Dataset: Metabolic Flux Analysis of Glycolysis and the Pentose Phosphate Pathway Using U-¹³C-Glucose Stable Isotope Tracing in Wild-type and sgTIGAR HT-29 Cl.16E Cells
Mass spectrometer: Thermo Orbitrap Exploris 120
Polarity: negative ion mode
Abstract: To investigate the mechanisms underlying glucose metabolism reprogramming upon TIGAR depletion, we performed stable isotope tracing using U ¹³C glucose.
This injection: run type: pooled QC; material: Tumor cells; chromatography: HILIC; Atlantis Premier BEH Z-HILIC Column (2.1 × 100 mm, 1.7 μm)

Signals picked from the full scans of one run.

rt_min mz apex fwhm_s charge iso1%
2.86 174.9624 6.2e4 6 - -
2.86 287.0930 4.4e4 2 - -
2.86 173.0126 3.5e4 11 - -
2.86 321.0803 3.4e4 4 - -
2.86 219.0328 3.1e4 4 - -
2.86 171.9682 3.1e4 5 - -
2.86 241.0306 2.9e4 6 - -
2.86 354.0776 2.9e4 6 - -
2.86 157.0394 2.9e4 6 - -
2.86 223.0369 2.8e4 37 - -
2.86 389.0373 2.6e4 6 - -
2.86 358.0649 2.6e4 5 - -
2.86 204.0479 2.3e4 5 - -
2.86 385.0837 2.0e4 5 - -
2.87 288.0894 1.5e5 3 - -
2.87 275.0497 9.8e4 4 - -
2.87 174.9548 2.4e4 5 - -
2.87 171.0150 2.1e5 10 - -
2.87 199.9783 6.9e4 6 - -
2.87 373.0600 4.8e4 6 - -
2.87 302.0856 4.5e4 4 - -
2.88 242.0645 1.9e5 7 1 13
2.88 276.0771 1.0e5 7 - -
2.88 215.0282 9.7e4 9 - -
2.88 283.0409 3.3e4 7 - -
2.88 249.9883 2.1e4 3 - -
2.89 281.0755 3.6e4 4 - -
2.89 343.0495 3.1e4 7 - -
2.89 365.0441 2.7e4 3 - -
2.90 254.0394 6.7e4 3 - -
2.90 205.9631 5.4e4 12 1 15
2.90 231.0360 4.6e4 12 1 19
2.90 253.0305 2.9e4 7 - -
2.90 188.0096 2.5e4 12 - -
2.90 161.0218 5.8e4 2 - -
2.90 169.0619 4.7e4 4 - -
2.91 204.9653 4.9e4 8 - -
2.91 313.0394 2.7e4 13 - -
2.91 269.0879 2.6e4 7 - -
2.91 293.0231 2.3e4 8 - -
2.91 211.0200 2.2e4 6 - -
2.92 222.0983 1.1e5 4 1 9
2.92 258.0749 4.6e4 4 - -
2.92 253.0181 3.2e4 9 1 15
2.92 335.0211 3.1e4 10 1 25
2.92 333.9998 2.1e4 7 - -
2.95 212.0541 8.5e4 12 - -
2.95 201.0575 4.8e4 3 - -
2.95 185.0430 2.2e4 3 - -
2.96 217.0297 1.2e5 6 1 8
2.96 366.1089 7.9e4 4 - -
2.96 261.9786 5.2e4 8 1 16
2.96 209.0668 3.0e4 5 - -
2.96 242.9602 2.7e4 6 - -
2.96 212.0904 2.4e4 14 - -
2.96 245.0436 2.1e4 5 - -
2.97 278.9811 4.5e4 6 1 15
3.01 223.0202 1.7e5 11 - -
3.01 283.0288 1.1e5 10 1 17
3.01 176.9811 2.5e4 10 - -
3.01 238.9686 2.2e4 28 - -
3.02 305.0231 1.5e5 10 1 9
3.02 387.0261 7.7e4 10 1 12
3.02 299.0062 5.1e4 9 1 12
3.02 201.0131 3.3e4 4 - -
3.02 365.0316 3.3e4 10 1 21
3.02 263.0126 3.0e4 8 - -
3.02 204.0001 2.6e4 10 - -
3.02 219.9774 2.5e4 10 - -
3.03 245.0389 9.2e4 3 - -
3.04 215.0282 3.9e4 4 - -
3.06 235.0392 3.2e4 4 - -
3.06 227.1290 2.1e4 5 - -
3.07 219.0776 4.3e4 6 - -
3.07 225.1133 3.3e4 4 - -
3.08 173.0820 7.3e4 3 - -
3.08 157.0772 2.6e4 5 - -
3.08 300.0395 1.0e5 4 1 8
3.08 228.0854 1.0e5 5 1 9
3.08 362.0809 9.2e4 6 - -
3.08 293.0315 6.6e4 5 - -
3.08 340.0864 6.5e4 6 1 24
3.08 258.1093 6.3e4 3 - -
3.08 253.0596 5.6e4 2 - -
3.08 226.0487 3.5e4 2 - -
3.08 356.0639 3.5e4 6 - -
3.08 214.0488 3.0e4 5 - -
3.08 254.1481 2.7e4 7 - -
3.08 234.0079 2.4e4 6 - -
3.08 291.0656 2.2e4 5 - -
3.08 208.9661 2.1e4 5 - -
3.09 174.0303 1.9e5 6 1 6
3.09 274.0610 1.6e5 5 1 9
3.09 350.0892 1.3e5 4 1 12
3.09 315.1412 1.1e5 5 1 21
3.09 280.0779 9.6e4 6 1 12
3.09 337.1358 8.9e4 5 1 14
3.09 269.1395 7.5e4 6 1 16
3.09 232.0126 6.5e4 6 - -
3.09 298.1296 6.1e4 6 1 18
3.09 265.1480 5.8e4 7 1 18
3.09 289.0704 5.4e4 5 - -
3.09 397.1443 5.0e4 5 1 29
3.09 271.1066 5.0e4 5 1 14
3.09 224.9622 4.7e4 4 - -
3.09 331.1189 4.2e4 4 - -
3.09 157.0983 4.2e4 5 - -
3.09 326.0448 4.0e4 4 - -
3.09 349.0914 3.5e4 5 - -
3.09 287.9943 3.3e4 6 - -
3.09 292.0337 3.3e4 6 - -
3.09 269.1119 3.2e4 6 - -
3.09 234.0389 3.1e4 5 - -
3.09 233.0102 3.0e4 4 - -
3.09 231.0234 2.8e4 2 - -
3.09 251.0211 2.5e4 5 - -
3.09 273.1345 2.1e4 7 - -
3.10 257.1118 2.0e4 6 - -
3.10 261.0579 2.0e4 6 - -
3.12 187.0724 2.2e4 3 - -
3.13 160.9355 9.4e4 15 - -
3.13 170.9970 4.8e4 3 - -
3.14 256.0594 1.9e5 4 1 10
3.14 283.0783 7.1e4 4 1 11
3.14 264.0862 2.2e4 3 - -
3.15 152.0024 4.4e4 3 - -
3.15 209.0239 2.7e4 2 - -
3.16 215.1289 1.7e5 3 1 11
3.17 280.9784 5.4e4 24 1 7
3.17 189.0405 4.9e4 2 - -
3.17 225.9946 4.2e4 24 - -
3.17 198.9756 3.9e4 23 - -
3.17 362.9817 2.0e4 18 - -
3.18 231.0235 4.4e4 3 - -
3.18 246.9812 3.0e4 7 - -
3.19 253.0596 3.5e4 3 - -
3.19 200.0540 2.4e4 22 - -
3.21 253.1171 3.8e4 4 - -
3.21 161.9137 2.2e4 7 - -
3.23 283.0784 1.3e5 3 1 8
3.23 258.0565 8.6e4 3 - -
3.23 264.0863 2.4e4 3 - -
3.24 191.1038 5.1e4 3 - -
3.24 187.1089 5.0e4 3 - -
3.24 227.0807 2.2e4 3 - -
3.25 172.0147 1.6e5 6 1 6
3.25 360.0653 8.9e4 7 - -
3.25 199.0726 8.8e4 3 - -
3.25 393.1130 7.1e4 6 1 29
3.25 338.0709 6.6e4 6 1 26
3.25 333.1046 5.6e4 5 1 15
3.25 354.0483 2.9e4 6 - -
3.25 259.0422 2.7e4 6 - -
3.25 232.9248 2.6e4 10 - -
3.25 172.0628 2.3e4 68 - -
3.25 209.0239 5.7e4 3 - -
3.25 212.0331 2.9e4 6 - -
3.25 226.0697 2.7e4 6 - -
3.26 249.1497 2.8e4 7 - -
3.26 285.0392 2.8e4 5 - -
3.26 249.0054 2.2e4 6 - -
3.26 236.9528 2.2e4 14 - -
3.27 199.0337 2.1e5 6 - -
3.27 272.0454 1.7e5 6 1 12
3.27 311.1100 1.7e5 5 1 24
3.27 154.9475 1.2e5 24 - -
3.27 172.9580 9.0e4 21 - -
3.27 346.0580 9.0e4 5 1 10
3.27 298.1297 8.1e4 5 - -
3.27 322.0137 7.0e4 5 1 13
3.27 269.1395 6.8e4 6 - -
3.27 196.9944 5.3e4 19 - -
3.27 203.0291 5.2e4 27 - -
3.27 291.0159 5.0e4 6 - -
3.27 181.0290 4.5e4 3 - -
3.27 232.0233 4.3e4 6 - -
3.27 209.0456 3.5e4 26 - -
3.27 166.0546 3.4e4 6 - -
3.27 267.0754 3.1e4 5 - -
3.27 215.0336 2.9e4 5 - -
3.27 152.0024 2.9e4 6 - -
3.27 345.0598 2.8e4 5 - -
3.27 277.9954 2.7e4 5 - -
3.27 229.9970 2.5e4 6 - -
3.27 327.0874 2.4e4 5 - -
3.27 283.0155 2.1e4 4 - -
3.27 191.0198 2.0e4 4 - -
3.27 178.9839 2.0e4 9 - -
3.27 196.9787 2.0e4 5 - -
3.28 278.0623 9.8e4 6 1 12
3.28 301.0566 2.9e4 4 - -
3.28 262.1297 2.3e4 3 - -
3.28 287.9944 2.2e4 10 - -
3.29 288.1201 9.9e4 5 1 11
3.30 165.0193 8.5e4 4 1 10
3.30 373.0839 2.5e4 8 - -
3.30 253.0501 2.4e4 3 - -
3.32 203.0231 1.7e5 15 - -
3.32 317.1120 6.7e4 3 - -
3.32 161.0218 5.5e4 2 - -
3.32 160.0377 5.2e4 2 - -
3.32 174.0171 2.9e4 2 - -
3.32 377.1203 2.7e4 4 - -
3.32 367.0582 2.3e4 2 - -
3.32 339.0938 2.2e4 2 - -
3.32 159.0425 2.1e4 2 - -
3.33 217.0831 1.5e5 5 - -
3.33 300.0257 1.3e5 6 1 11
3.33 285.0550 7.7e4 6 - -
3.33 382.0285 4.7e4 3 - -
3.33 287.0260 3.9e4 4 - -
3.33 302.0609 3.2e4 4 - -
3.33 225.9277 2.0e4 12 - -
3.34 291.0270 1.0e5 2 - -
3.34 187.0725 7.3e4 5 - -
3.34 357.0261 5.2e4 4 - -
3.34 292.0804 3.3e4 5 - -
3.34 360.0357 2.7e4 5 - -
3.34 164.0389 2.5e4 5 - -
3.34 298.0027 2.2e4 3 - -
3.35 203.0870 2.1e5 3 - -
3.35 218.0226 2.1e5 5 1 8
3.35 322.0782 1.6e5 5 1 26
3.35 302.0729 1.0e5 6 - -
3.35 181.0644 1.0e5 3 - -
3.35 338.0559 6.6e4 5 - -
3.35 354.0314 3.3e4 3 - -
3.35 244.1301 2.7e4 1 - -
3.35 227.0739 2.0e4 6 - -
3.35 279.9919 1.2e5 3 - -
3.35 300.0394 1.1e5 5 - -
3.35 162.0561 8.6e4 4 - -
3.35 201.0710 8.2e4 4 - -
3.35 253.9993 7.2e4 4 - -
3.35 249.9812 6.3e4 3 - -
3.35 296.0077 5.7e4 4 - -
3.35 203.0741 4.1e4 3 - -
3.35 225.0518 4.0e4 3 - -
3.35 192.0336 4.0e4 3 - -
3.35 310.0294 3.4e4 3 - -
3.35 154.0624 3.0e4 4 - -
3.35 236.0020 2.9e4 3 - -
3.35 291.0906 2.7e4 5 - -
3.35 255.9964 2.5e4 4 - -
3.35 245.9713 2.2e4 4 - -
3.36 186.9972 1.6e5 3 - -
3.36 273.1245 6.2e4 7 - -
3.36 248.0541 6.2e4 3 - -
3.36 278.0437 5.7e4 5 - -
3.36 329.0941 4.3e4 3 - -
3.36 173.0821 4.3e4 4 - -
3.36 173.0932 4.2e4 4 - -
3.36 270.0358 3.7e4 3 - -
3.36 356.0285 3.6e4 4 - -
3.36 321.1075 3.4e4 5 - -
3.36 225.0155 3.1e4 4 - -
3.36 170.9968 2.6e4 4 - -
3.36 314.0613 2.5e4 3 - -
3.36 347.0862 2.5e4 3 - -
3.36 278.0347 2.4e4 5 - -
3.36 344.1464 2.0e4 3 - -
3.36 319.0913 2.0e4 4 - -
3.37 229.1347 2.1e5 8 1 14
3.37 176.0565 1.4e5 3 - -
3.37 211.0000 6.7e4 5 - -
3.37 222.0158 6.2e4 5 - -
3.37 315.0810 5.1e4 3 - -
3.37 261.0341 4.3e4 4 - -
3.37 185.0566 4.0e4 3 - -
3.37 229.0078 3.2e4 3 - -
3.37 202.9875 2.8e4 4 - -
3.37 187.0098 2.8e4 4 - -
3.37 223.0000 2.4e4 6 - -
3.37 204.0049 2.0e4 4 - -
3.38 362.1457 2.0e5 3 1 17
3.38 360.1299 7.0e4 4 - -
3.38 229.0829 5.8e4 3 - -
3.38 207.0683 4.2e4 2 - -
3.38 195.9298 2.7e4 11 - -
3.38 191.0101 2.2e4 5 - -
3.38 366.0546 1.4e5 6 1 15
3.38 182.0749 1.0e5 5 - -
3.38 344.0602 7.2e4 6 - -
3.38 370.1403 6.7e4 2 - -
3.38 263.9945 4.6e4 3 - -
3.38 163.0612 4.5e4 3 - -
3.38 181.0621 4.0e4 5 - -
3.38 174.9925 3.4e4 14 - -
3.38 344.0727 3.4e4 6 - -
3.38 280.9970 3.0e4 3 - -
3.38 155.0465 2.0e4 2 - -
3.39 369.1209 2.2e5 3 - -
3.39 202.0261 1.4e5 14 - -
3.39 368.1245 5.5e4 3 - -
3.39 157.0358 3.6e4 14 - -
3.39 369.0291 3.1e4 7 - -
3.39 179.9351 2.8e4 13 - -
3.39 242.0031 2.6e4 3 - -
3.40 260.0073 1.3e5 3 - -
3.40 223.0202 8.4e4 2 - -
3.40 305.0231 6.7e4 2 - -
3.40 261.9786 5.4e4 3 - -
3.40 183.0662 5.2e4 4 - -
3.40 262.0043 4.1e4 7 - -
3.40 342.0103 3.9e4 4 - -
3.40 387.0259 3.1e4 2 - -
3.40 299.0060 2.8e4 3 - -
3.40 275.9810 2.7e4 6 - -
3.41 317.9659 4.1e4 2 - -
3.41 280.9786 4.0e4 4 - -
3.41 319.9628 2.7e4 2 - -
3.41 178.9783 2.5e4 4 - -
3.41 258.9839 2.4e4 2 - -
3.41 211.9291 2.4e4 5 - -
3.42 261.8925 1.2e5 2 - -
3.42 263.8894 8.1e4 1 - -
3.42 176.9811 7.2e4 3 - -
3.42 192.9589 3.8e4 3 - -
3.42 184.0103 3.2e4 15 - -
3.42 179.8419 2.7e4 2 - -
3.43 308.9374 2.3e5 2 - -
3.43 201.8020 2.2e5 2 - -
3.43 310.9345 1.5e5 2 - -
3.43 177.9030 1.2e5 2 - -
3.43 193.8155 1.1e5 2 - -
3.43 190.8593 1.1e5 2 - -
3.43 157.8628 8.1e4 2 - -
3.43 179.9556 3.5e4 2 - -
3.43 179.9041 3.0e4 6 - -
3.43 221.8525 2.7e4 2 - -
3.43 240.8708 2.5e4 3 - -
3.43 293.1758 1.5e5 2 1 19
3.43 174.8287 1.4e5 2 - -
3.43 173.0567 1.1e5 2 - -
3.43 172.8423 9.9e4 2 - -
3.43 174.8395 9.7e4 2 - -
3.43 154.8688 7.9e4 2 - -
3.43 207.0682 7.7e4 2 - -
3.43 258.8369 6.6e4 2 - -
3.43 171.0664 5.9e4 2 - -
3.43 156.8658 5.2e4 3 - -
3.43 176.8260 4.8e4 2 - -
3.43 256.8361 4.3e4 1 - -
3.43 186.9247 4.2e4 1 - -
3.43 187.0611 2.4e4 2 - -
3.43 171.8311 2.3e4 3 - -
3.43 241.0014 2.1e4 2 - -
3.44 255.8222 2.4e5 3 - -
3.44 159.9055 2.2e5 2 1 9
3.44 174.8608 2.2e5 2 - -
3.44 339.9126 2.1e5 1 - -
3.44 221.8423 2.0e5 3 - -
3.44 285.0451 1.9e5 2 - -
3.44 176.8588 1.9e5 2 - -
3.44 336.9138 1.9e5 1 - -
3.44 212.8394 1.8e5 2 - -
3.44 318.1307 1.8e5 2 - -
3.44 272.7950 1.7e5 2 - -
3.44 341.9120 1.7e5 1 - -
3.44 338.9113 1.6e5 1 - -
3.44 344.9128 1.4e5 1 - -
3.44 182.8616 1.3e5 2 - -
3.44 152.9366 1.2e5 3 1 13
3.44 182.8565 1.2e5 2 - -
3.44 209.0667 1.1e5 2 - -
3.44 179.8609 1.1e5 2 - -
3.44 268.0825 1.0e5 2 - -
3.44 154.8808 1.0e5 2 - -
3.44 325.0766 1.0e5 2 1 17
3.44 158.8467 1.0e5 2 - -
3.44 284.7749 9.9e4 2 - -
3.44 245.0433 9.1e4 2 - -
3.44 204.0562 8.6e4 2 - -
3.44 219.8705 8.1e4 1 - -
3.44 304.9779 7.8e4 3 - -
3.44 259.8160 7.7e4 3 - -
3.44 220.8693 7.4e4 1 - -
3.44 159.8452 7.4e4 2 - -
3.44 236.7991 7.3e4 1 - -
3.44 157.0255 6.8e4 3 - -
3.44 230.8010 6.6e4 1 - -
3.44 202.8033 6.3e4 2 - -
3.44 241.0289 6.3e4 2 - -
3.44 234.8026 6.3e4 1 - -
3.44 286.7722 6.2e4 2 - -
3.44 300.1199 6.2e4 2 - -
3.44 307.9399 6.1e4 1 - -
3.44 307.0662 6.0e4 2 - -
3.44 393.1005 5.9e4 1 - -
3.44 232.8013 5.7e4 1 - -
3.44 181.8572 5.5e4 2 - -
3.44 282.7776 5.2e4 2 - -
3.44 238.9127 5.1e4 2 - -
3.44 184.8586 5.0e4 2 - -
3.44 228.8038 5.0e4 1 - -
3.44 180.8559 4.9e4 2 - -
3.44 303.9362 4.8e4 1 - -
3.44 231.8028 4.8e4 1 - -
3.44 326.7595 4.7e4 2 - -
3.44 344.1462 4.4e4 2 - -
